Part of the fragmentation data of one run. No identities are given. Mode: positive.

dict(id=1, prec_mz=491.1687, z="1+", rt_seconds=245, Mz=[121.0286,353.1378,321.1101,293.1158,137.0600,261.0920,241.1401,273.2056,294.9383,279.0994,78.8796,109.0939], i=[100,30,12,7,7,6,5,5,5,4,4,4])

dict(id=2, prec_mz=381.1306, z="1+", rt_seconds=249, Mz=[381.1306,112.0869,129.1180,270.1765,70.9040,70.0659,87.9999], i=[100,5,4,4,4,3,3])

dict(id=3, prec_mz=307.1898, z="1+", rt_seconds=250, Mz=[307.1886,289.1795,271.1698,191.1066,99.0808,107.0494,177.1278,123.0807,81.0705,135.0805,71.0863,290.1834,95.0861,107.0858,105.0704,243.1744,55.0550,121.1014,163.1112,163.0753,149.0962,69.0708,79.0546,151.1118,119.0855,147.0806,139.0760,93.0702], i=[100,82,30,20,17,16,16,15,15,14,14,14,11,11,10,10,10,10,9,9,9,9,9,9,9,8,8,8])

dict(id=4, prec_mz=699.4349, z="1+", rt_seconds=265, Mz=[369.1947,387.2052,269.1054,351.1839,370.1975,229.0737,333.1730,287.1158,410.2206,247.0847,388.2085], i=[100,48,16,13,10,9,7,7,5,5,4])

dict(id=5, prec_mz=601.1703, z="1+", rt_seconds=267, Mz=[179.0338,299.0907,197.0446,91.9017,180.0390,346.0060,369.8578,60.9480,65.8945], i=[100,77,15,7,5,5,5,5,4])

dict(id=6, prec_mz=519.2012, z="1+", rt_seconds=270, Mz=[137.0596,339.1224,470.1712,353.1373,469.1651,349.1071,501.1898,121.0285,489.1901,381.1328,311.1272,340.1281,321.1129,426.1466,377.1357,161.0601,350.1143,307.0962,248.0835,293.1167,365.1388,457.1652,437.1345,293.0829,249.0907,308.1034,338.1139,410.1169], i=[100,63,17,17,13,13,13,11,10,10,9,9,9,8,7,7,7,7,6,6,6,5,5,5,5,4,4,4])

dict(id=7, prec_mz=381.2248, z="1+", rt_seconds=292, Mz=[381.2264,335.2198], i=[100,32])

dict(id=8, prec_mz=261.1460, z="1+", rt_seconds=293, Mz=[261.1481,81.0702,105.0701,119.0857,133.1009,215.1789,91.0549,243.1752,177.1502,159.1156,131.0859,166.8417,212.8242], i=[100,10,9,8,6,5,5,5,5,5,4,4,4])

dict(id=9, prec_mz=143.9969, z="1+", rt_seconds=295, Mz=[122.0194,84.9603,88.0237,79.0184,102.9706,121.9663,120.0239,97.0081,120.9809,56.9655,134.0123], i=[100,62,15,13,12,12,10,10,7,4,3])

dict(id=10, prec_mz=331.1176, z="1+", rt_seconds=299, Mz=[331.1189,285.1852,163.0754,267.1739,211.0759,203.1066,167.1067,165.0702,161.0585,189.0918,133.1007,292.2806,181.0667,81.0706,243.1021,236.9863,215.1437,145.1005], i=[100,32,31,26,23,17,17,14,14,11,11,10,10,10,9,9,9,9])

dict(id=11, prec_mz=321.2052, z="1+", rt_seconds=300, Mz=[321.2040,303.1936,107.0860,167.1066,121.1015,81.0705,105.0700,257.1892,289.0856,275.2007,91.9026,133.1016,261.2480,61.9958], i=[100,15,13,13,11,10,8,7,7,7,7,7,6,5])

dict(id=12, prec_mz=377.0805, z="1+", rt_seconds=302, Mz=[331.0486,349.0590,313.0374,332.0522,331.1873,295.0262,354.0651,350.0610,218.1902], i=[100,38,12,8,5,5,4,3,3])

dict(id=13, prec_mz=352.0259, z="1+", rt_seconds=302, Mz=[329.0102,347.0209,226.9635,352.0269,244.9741,319.0966,320.1001,348.0245,291.0996,290.0928,330.0131,260.0801,304.0717,287.0700,305.0800,221.1156,292.1039,121.1008,99.0806,333.2050,109.1005,152.0037], i=[100,94,33,33,18,17,12,11,10,8,8,7,6,5,4,4,4,4,4,4,4,3])

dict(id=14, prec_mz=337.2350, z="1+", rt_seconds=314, Mz=[337.2327,109.1011,71.0861,67.0551,319.2248,191.0851,167.1072,214.1611,196.9324], i=[100,3,3,3,3,3,2,2,2])

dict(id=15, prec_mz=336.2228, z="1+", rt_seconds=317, Mz=[336.2221,317.2103,81.0704,107.0860,69.0707,133.1007,75.9628,242.0383,109.1013], i=[100,9,7,7,7,6,6,6,5])

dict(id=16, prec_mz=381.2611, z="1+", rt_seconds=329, Mz=[381.2650,175.7967,67.9501], i=[100,7,7])

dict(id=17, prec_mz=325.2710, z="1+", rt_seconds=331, Mz=[325.2707,109.1015,219.0034,95.0856,123.0811,54.8966], i=[100,9,9,8,8,5])

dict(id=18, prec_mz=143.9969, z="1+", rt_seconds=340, Mz=[122.0194,84.9603,79.0185,88.0237,121.9664,102.9706,56.9656,120.9807,97.0083,120.0238,70.0133,99.0445,134.0122,60.9584,71.0499,97.0289,128.0620,62.9297], i=[100,67,47,38,27,15,10,9,9,8,6,4,4,3,3,3,3,3])

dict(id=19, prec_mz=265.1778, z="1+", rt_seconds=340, Mz=[265.1775,81.0704,95.0860,123.1165,228.8976,67.0551,167.8600,58.0253,71.0551], i=[100,13,12,8,7,6,6,6,5])

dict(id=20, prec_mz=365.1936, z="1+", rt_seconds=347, Mz=[237.1098,365.1933,249.1098,195.0998,238.1124,179.1055,241.1045,319.2656,302.1509,300.2651,301.2548,95.0862,178.0400,220.0227,290.1741,157.0086], i=[100,99,57,30,7,6,5,5,5,5,5,5,5,4,4,4])

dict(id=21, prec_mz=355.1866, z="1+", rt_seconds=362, Mz=[187.1117,315.1954,355.1847,343.1742,343.6760,199.1119,269.1896,213.1270,227.1430,334.1675,161.0121,147.0806,344.1783], i=[100,70,21,17,10,8,8,6,6,4,4,4,3])

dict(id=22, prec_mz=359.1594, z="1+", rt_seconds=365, Mz=[359.1591,243.1350,317.2026,54.0135,67.0158], i=[100,17,9,4,4])

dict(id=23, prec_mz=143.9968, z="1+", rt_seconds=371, Mz=[79.0185,88.0237,84.9603,122.0194,121.9663,56.9656,102.9706,70.0132,120.9811,97.0290,120.0237,62.9299,134.0125,81.0148,73.0291,97.0081,71.0497,116.0025,117.0700,128.0622,60.9584,80.0166], i=[100,92,77,76,41,20,20,10,9,8,7,6,6,5,5,5,4,4,4,3,3,3])

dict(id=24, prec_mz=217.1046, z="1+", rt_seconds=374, Mz=[217.1042,182.0962,173.0909,133.1008,95.0858,147.1165,56.9656,157.1013,161.1328,105.0699,135.1161,85.8766], i=[100,16,14,11,10,8,7,7,7,7,6,5])

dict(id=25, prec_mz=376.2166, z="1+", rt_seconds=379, Mz=[335.1876,317.1785,353.1993,336.1926,335.2192,334.1508,335.1521,358.2041,336.1561,354.1999,177.8484], i=[100,34,25,16,11,10,9,5,4,4,3])

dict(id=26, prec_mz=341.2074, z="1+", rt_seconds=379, Mz=[341.2062,323.1965,62.9825,324.2001,337.7897,271.1277,80.0963,67.0549], i=[100,33,15,3,2,1,1,1])

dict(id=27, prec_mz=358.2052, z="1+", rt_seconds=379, Mz=[335.1891,317.1779,353.1997,358.2049,336.1926,56.9655], i=[100,35,26,13,9,3])

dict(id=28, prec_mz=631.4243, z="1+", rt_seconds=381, Mz=[335.1891,317.1785,353.1996,336.1916,358.2042], i=[100,28,28,9,5])

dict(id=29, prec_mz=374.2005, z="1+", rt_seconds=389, Mz=[351.1841,333.1733,369.1954,352.1859,374.1985,271.0743], i=[100,28,26,8,4,4])

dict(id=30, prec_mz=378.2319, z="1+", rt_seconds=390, Mz=[337.2047,319.1941,355.2157,378.2300,338.2090,337.1651,256.9651,266.0798,97.9826], i=[100,42,42,10,9,7,5,4,4])

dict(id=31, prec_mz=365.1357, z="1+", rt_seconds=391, Mz=[365.1364,340.8672,347.1522,92.8607,51.0064], i=[100,7,7,6,5])

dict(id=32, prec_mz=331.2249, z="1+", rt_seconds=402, Mz=[331.2249,161.1326,285.1852,203.1071,95.0861,267.1732,136.9604,243.2086,313.1791,91.9631,69.9748,105.0703,171.1165], i=[100,11,10,9,8,6,5,5,5,4,4,4,4])

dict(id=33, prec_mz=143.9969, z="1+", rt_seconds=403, Mz=[79.0185,88.0237,84.9602,121.9663,122.0195,102.9706,56.9656,70.0133,62.9298,134.0125,120.9809,60.9584,97.0290,103.9561,120.9650,71.0497,99.0444,120.0236,128.0619], i=[100,87,83,62,45,23,18,10,10,7,6,5,5,5,5,4,4,4,3])

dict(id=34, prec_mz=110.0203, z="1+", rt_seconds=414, Mz=[87.0045,96.0097,67.0549,88.0047,97.0099,72.9378,81.0705,77.9994,86.0068], i=[100,16,15,7,5,4,4,4,3])

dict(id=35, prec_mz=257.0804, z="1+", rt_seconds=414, Mz=[257.0806,153.0181,131.0493,140.0683,233.1226,171.0297,229.9616,130.0569], i=[100,50,35,31,7,7,6,6])

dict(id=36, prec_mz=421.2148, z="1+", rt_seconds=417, Mz=[393.1945,375.1840,416.2109,394.1982,411.2059,398.1992,357.1759], i=[100,16,13,11,6,5,3])

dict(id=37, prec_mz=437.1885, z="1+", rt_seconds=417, Mz=[414.1726,307.1138,415.1753,305.0979,437.1887,396.1608,391.1548,325.1241,81.0702,266.0774,173.1327,309.1267,409.1679,432.1826,67.0548,93.0701,95.0858,268.9978,262.9212,142.9811,370.2767,246.1696], i=[100,30,12,11,9,7,7,6,5,5,4,4,4,4,3,3,3,3,3,3,3,3])

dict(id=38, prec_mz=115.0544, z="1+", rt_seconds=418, Mz=[72.9378,74.9382,71.0298,90.9482,115.0546,92.9487,80.0350,108.9583,72.0815,73.9382,74.9316,97.0654,56.9654,57.9354,72.0283,110.9590,69.0706,55.0550,79.0549,78.0203], i=[100,54,52,44,42,22,21,12,12,9,9,8,7,6,5,5,5,5,4,3])

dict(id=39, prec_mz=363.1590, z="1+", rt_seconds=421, Mz=[189.0181,259.0963,363.1583,293.0799,207.0284,277.1070,165.0181,183.0288,260.1007,294.0833,190.0206,278.1084,273.7276,266.8250,133.9243,246.9909,340.2431], i=[100,77,70,55,42,28,13,12,7,6,5,4,3,3,3,3,3])

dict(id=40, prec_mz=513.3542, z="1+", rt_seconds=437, Mz=[513.3566,397.2707,156.1581,343.2101,68.8846,196.8140,58.9807], i=[100,21,8,6,6,6,5])

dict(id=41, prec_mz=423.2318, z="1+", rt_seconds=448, Mz=[395.2101,377.1978,418.2269,396.2131,413.2197,400.2187,157.1014,327.1616,175.1481,358.7480,258.8811,419.2360,222.0747,98.1080], i=[100,19,16,16,7,6,4,4,4,4,4,3,3,3])

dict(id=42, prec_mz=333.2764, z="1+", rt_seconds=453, Mz=[333.2760,287.2004,317.1119,216.0315,154.0298,170.1739,144.9710,259.0468,148.8730,139.8684,53.0739,67.0720,61.0893], i=[100,6,5,5,5,5,5,5,5,4,4,4,4])

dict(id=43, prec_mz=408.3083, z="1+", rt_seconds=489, Mz=[81.0191,250.1774,94.0269,266.1720,178.1199,221.1746,150.0889,206.1513,108.0421,192.1362,136.0732,164.1044,236.1615,346.4296,122.0578,279.7816,257.2336,119.8689], i=[100,68,43,28,16,15,13,9,9,8,8,7,5,5,5,5,5,4])

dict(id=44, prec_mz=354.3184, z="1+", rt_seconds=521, Mz=[95.0163,117.0732,93.0371,79.0214,131.0889,331.3030,75.0267,61.0112,313.2916,71.0863,77.0059,145.1047,147.0836,354.3177,295.2797,163.1150,121.0678,135.0833,107.0523,62.9904,99.0623,85.1018,57.0705,69.0710,55.9600], i=[100,61,57,51,46,34,24,22,21,16,12,12,10,10,9,8,8,8,8,7,6,6,5,5,4])

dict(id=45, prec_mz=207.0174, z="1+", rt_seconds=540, Mz=[115.9643,133.9746,184.0014,165.9907,165.1133,156.9906,116.9724], i=[100,56,17,10,6,6,6])

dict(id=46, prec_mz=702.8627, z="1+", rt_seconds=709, Mz=[226.9514,158.9640,90.9772,362.9271,310.3793,426.7202,103.1318,81.8913,225.7666,85.1206], i=[100,54,43,16,7,6,6,6,6,5])

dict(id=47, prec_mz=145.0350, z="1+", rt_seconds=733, Mz=[122.0194,121.9663,84.9602,97.0080,145.0352], i=[100,11,10,8,5])

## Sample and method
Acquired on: Q Exactive
Sample: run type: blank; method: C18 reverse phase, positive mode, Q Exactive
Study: ONR Primary - Stool and Plasma
Repository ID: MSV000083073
